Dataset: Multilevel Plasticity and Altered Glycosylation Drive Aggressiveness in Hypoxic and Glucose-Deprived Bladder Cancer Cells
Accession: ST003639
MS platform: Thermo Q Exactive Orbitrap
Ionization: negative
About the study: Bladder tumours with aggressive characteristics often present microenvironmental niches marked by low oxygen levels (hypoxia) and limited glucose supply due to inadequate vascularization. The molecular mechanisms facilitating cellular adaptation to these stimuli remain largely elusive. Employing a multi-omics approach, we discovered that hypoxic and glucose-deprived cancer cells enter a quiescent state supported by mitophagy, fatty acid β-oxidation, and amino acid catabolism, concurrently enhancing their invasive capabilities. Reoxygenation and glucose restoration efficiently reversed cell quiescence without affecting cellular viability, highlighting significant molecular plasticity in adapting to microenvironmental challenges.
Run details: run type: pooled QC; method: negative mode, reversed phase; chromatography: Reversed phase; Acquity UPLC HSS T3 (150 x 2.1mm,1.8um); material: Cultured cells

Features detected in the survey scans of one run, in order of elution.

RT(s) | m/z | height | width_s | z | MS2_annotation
12 | 291.8847 | 9.4e5 | 42 | - |
14 | 178.9776 | 2.4e7 | 38 | 1 |
18 | 250.9084 | 8.0e5 | 36 | - |
20 | 195.9680 | 1.1e6 | 37 | - |
21 | 145.9412 | 8.5e5 | 40 | - |
22 | 196.8849 | 9.2e5 | 39 | - |
24 | 146.9381 | 4.6e6 | 40 | - |
24 | 191.9462 | 1.4e6 | 42 | - |
24 | 180.8994 | 1.0e6 | 42 | - |
25 | 256.9559 | 1.2e6 | 36 | - |
26 | 307.8572 | 2.0e6 | 39 | - |
26 | 308.8653 | 1.2e6 | 38 | - |
27 | 190.9284 | 6.3e6 | 43 | - |
27 | 189.9315 | 1.3e6 | 39 | - |
33 | 206.9729 | 2.3e6 | 38 | - |
34 | 174.9559 | 8.8e6 | 42 | 1 |
34 | 102.9479 | 8.6e5 | 40 | - |
34 | 164.9270 | 8.0e5 | 42 | - |
34 | 163.9284 | 7.3e5 | 40 | - |
35 | 214.8803 | 5.6e6 | 40 | - |
35 | 224.9092 | 4.5e6 | 40 | - |
35 | 241.8996 | 3.5e6 | 40 | - |
35 | 187.8610 | 3.4e6 | 40 | 1 |
35 | 197.8899 | 3.0e6 | 40 | - |
35 | 207.9190 | 2.1e6 | 40 | - |
35 | 216.8773 | 1.8e6 | 40 | - |
35 | 240.9114 | 1.7e6 | 40 | - |
35 | 153.8995 | 9.7e5 | 40 | - |
35 | 168.8867 | 9.5e5 | 40 | - |
35 | 199.8870 | 9.3e5 | 40 | - |
35 | 122.8934 | 8.1e5 | 42 | - |
35 | 180.9188 | 7.6e5 | 46 | - |
38 | 207.9313 | 8.0e6 | 43 | - |
38 | 96.9591 | 3.4e6 | 43 | - |
38 | 239.9037 | 2.1e6 | 42 | - |
38 | 179.9360 | 1.2e6 | 44 | - |
38 | 276.9149 | 9.6e5 | 7 | 1 |
39 | 158.9782 | 9.9e6 | 8 | 1 |
39 | 197.9024 | 2.4e6 | 41 | - |
39 | 197.8524 | 2.2e6 | 4 | - |
39 | 195.8553 | 1.7e6 | 4 | - |
39 | 175.9685 | 1.6e6 | 5 | - |
39 | 275.9071 | 1.6e6 | 7 | 1 |
39 | 170.8330 | 1.3e6 | 4 | - |
39 | 215.8688 | 1.3e6 | 41 | - |
39 | 272.9601 | 1.3e6 | 5 | - |
39 | 288.9376 | 1.2e6 | 7 | 1 |
39 | 224.9215 | 1.2e6 | 41 | - |
39 | 159.9789 | 1.2e6 | 7 | 1 |
39 | 192.9589 | 1.1e6 | 4 | - |
39 | 199.8500 | 1.1e6 | 4 | - |
39 | 209.9493 | 1.0e6 | 4 | - |
39 | 148.9493 | 9.4e5 | 5 | - |
39 | 130.9830 | 9.2e5 | 5 | 1 |
39 | 168.8360 | 8.9e5 | 4 | - |
39 | 217.8659 | 7.8e5 | 40 | - |
39 | 304.9090 | 7.6e5 | 7 | 1 |
39 | 214.8924 | 7.5e5 | 40 | - |
39 | 199.8995 | 7.3e5 | 41 | - |
41 | 146.9654 | 1.7e6 | 8 | - |
42 | 129.9750 | 3.6e6 | 5 | - |
42 | 226.9664 | 3.3e6 | 5 | 1 |
42 | 242.9442 | 1.5e6 | 6 | - |
42 | 365.8892 | 1.1e6 | 4 | - |
42 | 145.0977 | 8.6e5 | 5 | - |
43 | 384.9367 | 1.4e7 | 5 | 1 |
43 | 452.9244 | 1.1e7 | 4 | - |
43 | 520.9119 | 8.6e6 | 4 | - |
43 | 394.8920 | 3.9e6 | 4 | - |
43 | 258.9167 | 1.1e6 | 5 | - |
43 | 102.9558 | 8.8e5 | 6 | - |
43 | 213.0859 | 8.7e5 | 6 | - |
45 | 112.9847 | 7.4e7 | 6 | 1 |
45 | 248.9611 | 2.6e7 | 5 | 1 |
45 | 316.9489 | 2.4e7 | 5 | 1 |
45 | 180.9728 | 9.3e6 | 5 | 1 |
45 | 390.8929 | 6.2e6 | 4 | - |
45 | 468.8982 | 4.0e6 | 5 | - |
45 | 536.8860 | 4.0e6 | 5 | - |
45 | 458.8804 | 3.9e6 | 4 | - |
45 | 332.9230 | 3.9e6 | 5 | 1 |
45 | 400.9105 | 3.4e6 | 5 | - |
45 | 604.8739 | 3.2e6 | 5 | - |
45 | 264.9352 | 2.9e6 | 5 | - |
45 | 552.8602 | 8.8e5 | 5 | - |
45 | 484.8723 | 8.1e5 | 5 | - |
46 | 186.9293 | 1.8e7 | 4 | - |
46 | 254.9176 | 1.7e7 | 4 | - |
46 | 164.9471 | 1.0e7 | 5 | - |
46 | 322.9054 | 1.0e7 | 4 | - |
46 | 270.8917 | 5.8e6 | 4 | - |
46 | 338.8793 | 4.4e6 | 4 | - |
46 | 406.8666 | 3.1e6 | 4 | - |
46 | 128.9588 | 2.4e6 | 4 | - |
47 | 104.9530 | 6.0e6 | 6 | - |
47 | 164.9565 | 5.0e6 | 4 | - |
47 | 228.0647 | 2.5e6 | 4 | - |
47 | 179.0559 | 2.0e6 | 4 | - |
48 | 215.0330 | 3.7e7 | 5 | 1 |
48 | 92.9270 | 2.7e7 | 5 | - |
48 | 150.8860 | 3.5e6 | 5 | - |
48 | 152.8831 | 3.3e6 | 5 | - |
48 | 189.9887 | 3.1e6 | 5 | - |
48 | 268.8017 | 2.9e6 | 4 | - |
48 | 181.9658 | 2.6e6 | 5 | - |
48 | 131.0455 | 2.6e6 | 6 | - |
48 | 225.9867 | 2.4e6 | 4 | - |
48 | 266.8045 | 2.1e6 | 4 | - |
48 | 210.8424 | 1.6e6 | 4 | - |
48 | 132.8671 | 1.6e6 | 5 | - |
48 | 292.8190 | 1.3e6 | 5 | - |
48 | 208.8453 | 1.3e6 | 4 | - |
48 | 294.8157 | 1.3e6 | 5 | - |
48 | 191.9859 | 1.1e6 | 5 | - |
48 | 118.0501 | 9.8e5 | 5 | - |
48 | 183.9629 | 9.3e5 | 6 | - |
48 | 234.8688 | 7.4e5 | 4 | - |
48 | 104.0344 | 7.1e5 | 6 | - |
50 | 160.8417 | 6.2e7 | 7 | - |
50 | 162.8386 | 5.7e7 | 5 | 1 |
50 | 146.0452 | 4.5e7 | 5 | 1 | C5H8NO4-
50 | 132.0295 | 2.9e7 | 5 | 1 |
50 | 94.9240 | 1.8e7 | 5 | - |
50 | 154.9276 | 1.4e7 | 5 | - |
50 | 154.9182 | 1.2e7 | 11 | - |
50 | 124.0066 | 1.0e7 | 6 | - |
50 | 168.0427 | 7.0e6 | 6 | 1 |
50 | 218.0357 | 5.5e6 | 6 | - |
50 | 204.0044 | 5.5e6 | 5 | - |
50 | 156.9247 | 4.7e6 | 7 | - |
50 | 212.8870 | 3.8e6 | 5 | - |
50 | 156.9153 | 3.8e6 | 11 | - |
50 | 158.8462 | 3.6e6 | 6 | - |
50 | 128.0345 | 3.4e6 | 8 | - |
50 | 234.8597 | 3.3e6 | 5 | - |
50 | 108.9010 | 3.1e6 | 5 | - |
50 | 265.9961 | 2.3e6 | 5 | - |
50 | 80.9737 | 2.2e6 | 12 | - |
50 | 110.8980 | 2.2e6 | 5 | - |
50 | 236.8567 | 2.1e6 | 5 | - |
50 | 272.8435 | 1.9e6 | 5 | - |
50 | 176.9003 | 1.9e6 | 6 | - |
50 | 166.8327 | 1.8e6 | 6 | - |
50 | 220.0326 | 1.8e6 | 6 | - |
50 | 212.8776 | 1.7e6 | 5 | - |
50 | 270.8464 | 1.7e6 | 5 | - |
50 | 206.0016 | 1.7e6 | 5 | - |
50 | 274.8879 | 1.7e6 | 6 | - |
50 | 280.0364 | 1.6e6 | 6 | - |
50 | 296.8603 | 1.6e6 | 6 | - |
50 | 251.9802 | 1.4e6 | 7 | - |
50 | 266.0055 | 1.4e6 | 5 | - |
50 | 243.9573 | 1.4e6 | 7 | - |
50 | 130.0614 | 1.4e6 | 3 | - |
50 | 205.8398 | 1.3e6 | 8 | - |
50 | 250.8339 | 1.3e6 | 5 | - |
50 | 170.9018 | 1.2e6 | 7 | - |
50 | 88.0393 | 1.2e6 | 5 | - |
50 | 207.8369 | 1.2e6 | 8 | - |
50 | 259.8090 | 1.1e6 | 8 | - |
50 | 198.9178 | 1.0e6 | 8 | - |
50 | 251.9897 | 9.6e5 | 6 | - |
50 | 252.8309 | 9.5e5 | 5 | - |
50 | 136.9169 | 9.2e5 | 7 | - |
50 | 82.9708 | 9.2e5 | 11 | - |
50 | 332.8468 | 8.8e5 | 3 | - |
50 | 322.0457 | 8.7e5 | 5 | - |
50 | 243.9666 | 8.4e5 | 5 | - |
50 | 290.8525 | 7.7e5 | 7 | - |
51 | 96.9683 | 3.8e7 | 8 | - |
51 | 132.9455 | 7.6e6 | 10 | - |
51 | 229.0122 | 4.5e6 | 12 | 1 |
51 | 216.9282 | 3.3e6 | 8 | - |
51 | 274.8785 | 3.2e6 | 10 | - |
51 | 78.9579 | 3.1e6 | 17 | - |
51 | 195.0511 | 2.7e6 | 6 | - |
51 | 134.9426 | 2.7e6 | 7 | - |
51 | 308.0997 | 2.6e6 | 5 | - |
51 | 336.8790 | 1.9e6 | 10 | - |
51 | 280.0270 | 1.4e6 | 13 | - |
51 | 276.8752 | 1.3e6 | 7 | - |
51 | 257.8119 | 1.0e6 | 8 | - |
51 | 185.0221 | 9.1e5 | 3 | - |
51 | 170.8923 | 8.3e5 | 10 | - |
51 | 662.1042 | 8.2e5 | 5 | - |
51 | 358.8515 | 7.1e5 | 17 | - |
52 | 346.0569 | 1.0e7 | 4 | 1 |
52 | 135.0303 | 1.0e7 | 6 | 1 |
52 | 323.0296 | 8.7e6 | 5 | 1 |
52 | 362.0520 | 5.1e6 | 5 | - |
52 | 194.9464 | 2.8e6 | 11 | - |
52 | 176.9357 | 2.2e6 | 12 | - |
52 | 115.0028 | 1.5e6 | 6 | - |
52 | 171.0076 | 1.3e6 | 7 | - |
52 | 404.0167 | 1.2e6 | 4 | - |
52 | 197.8176 | 7.9e5 | 20 | - |
53 | 96.9680 | 3.3e7 | 11 | - |
53 | 133.0135 | 2.5e7 | 5 | - |
53 | 320.0633 | 6.3e6 | 4 | 1 | C11H14NO10-
53 | 191.0196 | 4.3e6 | 6 | - | Citric acid, C6H8O7 [M-H]-
53 | 302.0528 | 2.8e6 | 4 | - |
53 | 124.9906 | 1.8e6 | 4 | - |
53 | 111.0191 | 1.6e6 | 7 | - |
53 | 444.0226 | 1.4e6 | 6 | - |
53 | 420.9960 | 9.6e5 | 8 | - |
53 | 365.0416 | 9.0e5 | 5 | - |
53 | 460.0186 | 8.7e5 | 4 | - |
54 | 216.9187 | 9.9e6 | 13 | - |
54 | 314.8969 | 1.4e6 | 10 | - |
54 | 232.8930 | 1.1e6 | 11 | - |
54 | 418.0308 | 9.4e5 | 6 | - |
55 | 336.8694 | 3.6e6 | 12 | - |
55 | 232.8838 | 3.0e6 | 10 | - |
55 | 224.8665 | 1.7e6 | 6 | - |
55 | 274.8691 | 1.4e6 | 13 | - |
55 | 326.9804 | 9.2e5 | 8 | - |
55 | 352.8434 | 7.6e5 | 12 | - |
57 | 216.9097 | 2.9e7 | 10 | - |
57 | 194.9276 | 1.9e7 | 7 | - |
57 | 89.0233 | 1.4e7 | 9 | 1 |
57 | 194.9369 | 5.0e6 | 10 | - |
57 | 336.8598 | 4.4e6 | 9 | - |
57 | 218.9055 | 2.4e6 | 10 | - |
57 | 186.8559 | 2.3e6 | 21 | 1 |
57 | 196.9232 | 1.7e6 | 7 | - |
57 | 238.8919 | 1.7e6 | 10 | - |
57 | 208.9738 | 1.6e6 | 6 | - |
57 | 97.9584 | 1.5e6 | 9 | - |
57 | 352.8338 | 1.3e6 | 9 | - |
57 | 284.8339 | 9.9e5 | 14 | - |
57 | 218.8858 | 9.4e5 | 12 | - |
57 | 330.8524 | 8.8e5 | 9 | - |
57 | 314.8775 | 8.8e5 | 9 | - |
57 | 358.8416 | 8.6e5 | 10 | - |
57 | 96.9842 | 8.0e5 | 10 | - |
57 | 218.9141 | 7.6e5 | 15 | - |
57 | 96.9331 | 7.4e5 | 5 | - |
57 | 606.0766 | 7.4e5 | 16 | 1 |
57 | 284.8245 | 7.3e5 | 12 | - |
58 | 87.0077 | 7.4e5 | 12 | - |
58 | 330.8428 | 7.1e5 | 8 | - |
59 | 96.9593 | 1.6e8 | 12 | 1 |
62 | 96.9593 | 8.3e7 | 5 | - |
62 | 96.9677 | 2.2e7 | 8 | - |
64 | 96.9681 | 2.2e7 | 12 | - |
67 | 255.8230 | 2.7e6 | 30 | - |
67 | 257.8200 | 2.6e6 | 28 | - |
68 | 177.8446 | 1.4e6 | 13 | - |
68 | 102.9559 | 7.9e5 | 15 | - |
69 | 179.8416 | 1.5e6 | 13 | - |
69 | 161.8494 | 1.3e6 | 12 | - |
69 | 203.8444 | 7.8e5 | 13 | - |
71 | 205.8399 | 1.2e7 | 13 | - |
71 | 207.8369 | 1.1e7 | 13 | - |
71 | 209.8340 | 3.5e6 | 13 | - |
71 | 187.8734 | 2.0e6 | 12 | - |
71 | 163.8465 | 1.3e6 | 15 | - |
71 | 125.8724 | 1.2e6 | 23 | - |
71 | 159.8597 | 7.8e5 | 23 | - |
71 | 127.8695 | 7.6e5 | 24 | - |
72 | 217.8658 | 1.4e6 | 12 | - |
72 | 189.8705 | 1.4e6 | 13 | - |
73 | 215.8688 | 2.2e6 | 13 | - |
73 | 197.9022 | 1.5e6 | 12 | - |
73 | 180.8995 | 1.3e6 | 12 | - |
73 | 164.9269 | 1.2e6 | 13 | - |
73 | 136.9091 | 7.6e5 | 12 | - |
76 | 259.8170 | 8.6e5 | 31 | - |
77 | 306.0777 | 4.5e7 | 5 | 1 |
77 | 135.0306 | 3.5e7 | 4 | 1 | C5H3N4O-
77 | 151.0256 | 1.1e7 | 4 | - |
77 | 346.0570 | 6.3e6 | 5 | 1 | C10H13N5O7P-
77 | 128.0346 | 5.7e6 | 4 | - |
77 | 404.0449 | 5.3e6 | 6 | 1 |
77 | 111.0191 | 4.1e6 | 5 | - |
77 | 213.8894 | 3.8e6 | 6 | - |
77 | 362.0522 | 3.7e6 | 6 | 1 |
77 | 231.9680 | 3.7e6 | 4 | - |
77 | 203.0143 | 3.7e6 | 4 | - |
77 | 323.0297 | 3.4e6 | 5 | 1 |
77 | 124.9907 | 3.2e6 | 5 | - |
77 | 328.0597 | 3.0e6 | 4 | - |
77 | 215.8866 | 2.5e6 | 6 | - |
77 | 201.0381 | 2.2e6 | 4 | - |
77 | 279.0399 | 2.2e6 | 4 | - |
77 | 90.0267 | 2.1e6 | 5 | - |
77 | 147.0293 | 1.7e6 | 4 | - |
77 | 359.9975 | 1.5e6 | 4 | - |
77 | 174.0405 | 1.5e6 | 4 | - |
77 | 347.0412 | 1.4e6 | 5 | - |
77 | 146.9825 | 1.3e6 | 6 | - |
77 | 157.8626 | 1.2e6 | 23 | - |
77 | 171.0076 | 1.2e6 | 4 | - |
77 | 358.9895 | 1.1e6 | 4 | - |
77 | 662.1047 | 1.1e6 | 4 | - |
77 | 208.9739 | 9.3e5 | 6 | - |
77 | 232.9760 | 8.9e5 | 4 | - |
77 | 395.9738 | 8.2e5 | 4 | - |
77 | 243.0629 | 7.9e5 | 4 | - |
77 | 426.0258 | 7.6e5 | 5 | - |
78 | 320.0634 | 4.3e6 | 5 | - | C11H14NO10-
78 | 178.9202 | 3.1e6 | 5 | - |
78 | 214.8973 | 1.9e6 | 5 | - |
78 | 302.0529 | 1.7e6 | 5 | - | C11H12NO9-
78 | 180.0664 | 1.5e6 | 5 | - |
78 | 216.8944 | 1.3e6 | 5 | - |
78 | 180.9172 | 1.1e6 | 5 | - |
78 | 188.9491 | 1.1e6 | 8 | - |
78 | 176.9983 | 8.8e5 | 6 | - |
78 | 218.9826 | 8.6e5 | 8 | - |
78 | 157.0114 | 7.4e5 | 8 | - |
82 | 96.9592 | 1.1e7 | 31 | - |
82 | 115.0029 | 1.6e6 | 6 | - |
83 | 205.8400 | 5.9e6 | 21 | - |
83 | 207.8370 | 5.6e6 | 21 | - |
85 | 209.8340 | 1.9e6 | 21 | - |
85 | 187.8731 | 1.3e6 | 21 | - |
86 | 170.8706 | 1.9e6 | 117 | - |
87 | 130.0867 | 4.6e6 | 8 | 1 | C6H12NO2-
87 | 303.0513 | 1.4e6 | 6 | - |
87 | 276.0186 | 8.1e5 | 8 | - |
87 | 330.0705 | 7.4e5 | 6 | - |
89 | 267.0745 | 1.4e7 | 6 | 1 |
89 | 117.0185 | 4.1e6 | 6 | 1 |
95 | 207.9313 | 2.5e6 | 76 | - |
97 | 174.9559 | 5.5e6 | 18 | - |
97 | 112.9848 | 2.7e6 | 21 | - |
97 | 196.8850 | 1.1e6 | 128 | - |
100 | 96.9686 | 3.1e6 | 34 | - |
100 | 187.8729 | 8.7e5 | 7 | - |
104 | 164.0713 | 1.2e7 | 5 | 1 |
104 | 310.0032 | 1.4e6 | 5 | - |
104 | 294.0308 | 7.8e5 | 5 | - |
104 | 232.0596 | 7.3e5 | 5 | - |
108 | 218.1037 | 9.0e6 | 5 | 1 | pantothenic acid, C9H17NO5 [M-H]-
114 | 196.8942 | 7.4e5 | 118 | - |
118 | 342.0890 | 1.0e6 | 4 | - |
119 | 150.9824 | 7.5e6 | 210 | 1 |
119 | 203.0827 | 4.3e6 | 5 | - | Tryptophan, C11H12N2O2 [M-H]-
119 | 335.9326 | 1.1e6 | 5 | - |
120 | 198.0328 | 5.8e7 | 5 | 1 |
120 | 178.9776 | 2.1e7 | 178 | 1 |
120 | 343.9642 | 4.6e6 | 5 | - |
120 | 327.9919 | 2.2e6 | 5 | - |
120 | 206.9729 | 1.8e6 | 114 | 1 |
120 | 266.0211 | 1.7e6 | 5 | - |
120 | 333.9356 | 1.7e6 | 5 | - |
120 | 345.9611 | 1.5e6 | 5 | - |
120 | 360.9547 | 1.0e6 | 5 | - |
121 | 145.0501 | 3.7e6 | 5 | - | C6H9O4-
121 | 256.9559 | 1.6e6 | 204 | - |
128 | 277.1237 | 1.2e6 | 4 | - |
131 | 239.9039 | 8.4e5 | 299 | - |
132 | 190.0543 | 1.1e6 | 5 | - |
139 | 233.1036 | 7.4e5 | 5 | - |
141 | 159.0659 | 1.2e6 | 7 | - |
144 | 178.0508 | 1.4e6 | 5 | - |
145 | 165.0190 | 1.4e7 | 5 | 1 |
145 | 121.0287 | 2.6e6 | 8 | 1 |
148 | 129.0550 | 8.3e5 | 51 | - |
152 | 186.1135 | 1.8e6 | 5 | - | C9H16NO3-
156 | 209.0457 | 7.8e6 | 7 | 1 | C10H9O5-
158 | 192.0666 | 1.1e6 | 4 | - |
161 | 131.0707 | 7.6e5 | 16 | - |
162 | 173.0817 | 5.2e6 | 7 | 1 | Suberic acid, C8H14O4 [M-H]-
166 | 159.1023 | 1.3e6 | 7 | - |
173 | 171.0660 | 1.0e6 | 11 | 1 |
175 | 353.0502 | 2.0e6 | 5 | 1 |
175 | 307.1133 | 8.1e5 | 8 | 1 |
181 | 423.1790 | 7.4e5 | 5 | - |
183 | 157.0866 | 7.7e5 | 20 | 1 |
190 | 187.0975 | 9.5e6 | 5 | 1 |
190 | 226.0281 | 1.6e6 | 5 | 1 |
195 | 240.0439 | 1.1e6 | 5 | - |
198 | 195.9680 | 8.0e5 | 208 | - |
199 | 228.9606 | 5.8e6 | 219 | 1 |
200 | 214.1451 | 1.5e6 | 5 | - |
204 | 145.0864 | 3.5e6 | 8 | 1 |
209 | 250.9084 | 1.0e6 | 190 | - |
216 | 182.9884 | 3.1e7 | 13 | 1 | C3HF6O2-
216 | 112.9847 | 1.3e7 | 16 | 1 |
216 | 132.9911 | 1.3e6 | 13 | - |
216 | 366.9858 | 1.1e6 | 9 | 1 |
217 | 228.9945 | 6.4e6 | 12 | 1 |
217 | 245.9849 | 3.3e6 | 16 | 1 |
217 | 296.9825 | 7.9e5 | 16 | - |
221 | 201.1133 | 1.2e6 | 7 | - | C10H17O4-
222 | 230.1402 | 2.3e6 | 10 | 1 |
222 | 159.1022 | 1.6e6 | 8 | 1 |
224 | 171.1024 | 9.3e5 | 16 | 1 |
225 | 138.0190 | 1.4e6 | 16 | 1 |
225 | 103.9193 | 1.2e6 | 323 | - |
225 | 168.1027 | 9.7e5 | 7 | - |
230 | 228.1609 | 2.3e6 | 7 | 1 |
237 | 190.9284 | 7.8e6 | 297 | - |
243 | 192.0488 | 7.1e5 | 7 | - |
245 | 102.9479 | 1.3e6 | 297 | - |
249 | 325.8551 | 7.1e5 | 247 | - |
255 | 308.8649 | 1.7e6 | 263 | - |
255 | 215.1291 | 1.0e6 | 7 | - |
